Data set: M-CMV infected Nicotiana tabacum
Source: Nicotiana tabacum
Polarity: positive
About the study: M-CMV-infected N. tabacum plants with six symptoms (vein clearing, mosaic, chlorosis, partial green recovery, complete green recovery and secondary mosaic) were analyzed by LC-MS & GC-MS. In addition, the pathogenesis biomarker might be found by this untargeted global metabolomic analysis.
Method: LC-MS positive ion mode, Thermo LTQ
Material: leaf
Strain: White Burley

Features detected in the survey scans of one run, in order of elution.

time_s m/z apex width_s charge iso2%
352 774.9 2.5e4 5 - -
352 827.7 9.6e4 3 1 -
352 611.6 3.2e4 2 - -
352 769.6 2.9e4 4 - -
352 671.7 2.6e4 2 - -
352 822.8 2.3e4 5 - -
353 807.9 9.2e4 4 - -
353 518.4 6.9e4 3 1 20
353 621.5 5.3e4 2 1 -
353 322.5 3.8e4 3 - -
353 643.8 2.4e4 9 - -
353 445.5 2.0e4 3 - -
353 785.8 5.6e4 5 - -
353 934.7 3.7e4 3 - -
353 300.3 7.9e4 2 - -
353 102.1 6.2e4 24 1 -
353 362.5 5.1e4 2 1 -
353 367.4 4.9e4 3 - -
353 935.6 4.0e4 2 - -
353 878.0 3.7e4 5 - -
353 539.6 3.3e4 3 - -
353 642.5 3.0e4 3 - -
353 740.6 2.9e4 2 - -
353 906.5 2.5e4 9 - -
353 781.8 2.3e4 11 - -
353 641.6 2.2e4 3 - -
354 919.7 3.0e4 3 - -
354 918.7 3.0e4 2 - -
354 905.4 2.3e4 6 - -
354 431.5 1.1e5 2 1 -
354 466.1 7.0e4 2 1 -
354 471.6 5.7e4 2 1 16
354 920.7 4.1e4 3 - -
354 430.7 3.4e4 2 - -
354 833.8 3.1e4 7 - -
354 896.8 2.6e4 2 1 -
354 448.4 2.6e4 3 - -
355 805.9 1.1e5 3 - -
355 544.5 4.1e4 3 - -
355 429.6 4.1e4 3 - -
355 159.0 4.1e4 14 - -
355 463.6 3.3e4 6 - -
355 295.1 3.0e4 8 - -
355 906.9 2.7e4 8 - -
355 631.5 2.1e4 5 - -
355 854.4 2.1e4 4 - -
355 598.8 7.4e4 3 - -
355 95.5 6.4e4 9 - -
355 550.8 5.2e4 3 - -
355 227.1 2.9e4 20 - -
355 549.6 2.6e4 4 - -
355 495.3 2.1e4 3 - -
355 733.9 2.1e4 5 - -
356 653.6 6.7e4 2 1 -
356 185.2 3.2e4 10 - -
356 711.9 2.9e4 4 - -
356 908.7 2.9e4 3 - -
356 689.9 4.6e4 2 - -
356 674.0 2.4e4 7 - -
357 806.2 9.8e4 2 - -
357 667.7 6.6e4 4 - -
357 310.3 4.6e4 2 - -
357 474.2 2.2e4 5 - -
357 645.7 5.8e4 3 - -
357 880.4 5.4e4 4 1 -
357 311.3 4.7e4 2 - -
357 869.7 2.6e4 3 1 -
357 623.6 4.8e4 2 - -
357 879.5 4.7e4 7 - -
357 784.8 4.6e4 2 - -
357 674.6 4.3e4 2 1 -
357 336.6 3.7e4 2 - -
357 455.5 3.3e4 3 - -
357 976.8 3.2e4 4 1 -
357 437.6 2.9e4 2 - -
357 834.8 2.5e4 7 - -
358 803.8 1.1e5 6 1 -
358 789.8 8.8e4 3 1 -
358 807.8 8.5e4 2 1 -
358 806.8 8.0e4 2 - -
358 685.7 6.7e4 3 1 -
358 829.7 5.4e4 3 - -
358 660.4 5.2e4 3 - -
358 783.9 4.7e4 3 - -
358 824.3 4.3e4 2 - -
358 831.8 4.0e4 3 - -
358 907.9 3.9e4 15 1 -
358 968.0 3.6e4 3 - -
358 902.9 3.5e4 3 - -
358 359.5 3.1e4 2 - -
358 369.3 3.1e4 3 1 -
358 786.8 3.0e4 3 - -
358 945.8 3.0e4 2 1 -
358 969.9 2.8e4 4 1 -
358 210.2 2.5e4 19 - -
358 122.9 2.5e4 10 - -
358 740.5 2.4e4 3 1 -
358 657.7 2.2e4 3 - -
358 979.8 2.1e4 2 - -
358 899.6 2.1e4 5 - -
358 301.3 1.0e5 3 - -
358 738.9 6.8e4 2 - -
358 579.7 5.3e4 3 1 25
358 601.6 5.2e4 5 1 -
358 947.4 5.0e4 2 - -
358 946.2 4.3e4 3 - -
358 969.1 4.1e4 2 1 -
358 933.8 3.7e4 6 - -
358 588.4 3.2e4 3 - -
358 907.2 3.2e4 4 - -
358 965.8 3.0e4 2 - -
358 826.6 3.0e4 3 1 -
358 744.2 2.7e4 3 - -
358 766.6 2.7e4 3 - -
358 837.7 2.4e4 7 - -
358 754.7 2.2e4 5 - -
358 768.7 2.1e4 3 - -
359 693.7 5.6e4 2 1 -
359 663.0 4.6e4 4 - -
359 853.9 4.6e4 4 1 -
359 961.9 4.3e4 3 1 -
359 557.3 3.8e4 3 - -
359 668.6 3.0e4 2 - -
359 900.7 2.7e4 11 - -
359 923.9 2.4e4 3 - -
359 865.5 2.4e4 4 1 -
359 695.8 2.4e4 2 - -
359 964.2 2.1e4 4 - -
359 688.3 9.2e4 3 1 -
359 558.3 4.8e4 3 - -
359 879.1 2.3e4 8 - -
359 683.8 2.2e4 10 - -
359 407.9 5.6e4 2 - -
359 536.3 4.0e4 4 - -
359 535.7 3.5e4 3 - -
360 310.5 9.5e4 2 - -
360 513.8 3.8e4 2 - -
360 865.1 3.2e4 2 - -
360 661.5 2.8e4 5 - -
360 332.4 2.3e4 3 - -
360 327.3 2.1e4 3 - -
360 407.4 7.4e4 2 - -
360 714.1 3.9e4 1 - -
360 408.7 3.4e4 4 - -
360 648.7 3.0e4 6 - -
360 491.5 2.4e4 3 - -
360 948.3 2.3e4 4 - -
361 688.6 7.9e4 4 - -
361 953.8 4.5e4 5 1 -
361 613.7 3.7e4 5 - -
361 647.8 3.1e4 4 - -
361 753.7 2.3e4 7 - -
361 371.2 2.2e4 2 - -
361 609.6 2.1e4 6 - -
361 638.1 2.1e4 4 - -
361 750.7 4.0e4 2 1 -
361 920.3 2.8e4 2 - -
361 810.1 2.2e4 1 - -
361 690.4 2.1e4 6 - -
362 733.0 8.4e4 2 - -
362 769.7 4.6e4 5 - -
362 485.6 4.3e4 2 1 -
362 876.8 2.9e4 6 - -
362 947.9 2.5e4 4 - -
362 843.9 2.2e4 4 - -
362 734.0 8.3e4 2 1 -
362 86.4 7.7e4 3 - -
362 731.8 6.3e4 2 - -
362 449.3 6.0e4 2 1 -
362 843.4 4.9e4 3 - -
362 736.1 4.6e4 2 - -
362 341.5 4.2e4 3 - -
362 463.4 3.0e4 4 1 -
362 716.5 2.4e4 5 1 -
362 730.5 2.4e4 7 - -
362 775.1 1.0e5 3 - -
362 443.6 2.9e4 2 - -
362 755.5 2.8e4 3 - -
362 910.8 2.8e4 4 - -
362 326.6 2.7e4 2 - -
362 480.4 2.4e4 2 - -
362 342.5 2.3e4 2 - -
362 517.2 2.3e4 2 - -
363 777.9 4.6e4 6 - -
363 658.5 4.1e4 3 1 -
363 870.1 2.6e4 3 - -
363 303.5 4.3e4 3 - -
363 719.7 3.7e4 3 1 -
363 607.8 3.4e4 3 - -
363 640.4 3.2e4 3 - -
363 788.9 3.1e4 5 - -
364 602.5 7.4e4 2 1 -
364 160.4 3.9e4 3 - -
364 907.8 3.3e4 6 - -
364 200.9 3.3e4 19 - -
364 744.7 3.0e4 4 1 -
364 975.7 3.0e4 7 - -
364 855.7 2.8e4 3 - -
364 832.5 2.3e4 5 - -
364 926.8 2.3e4 5 - -
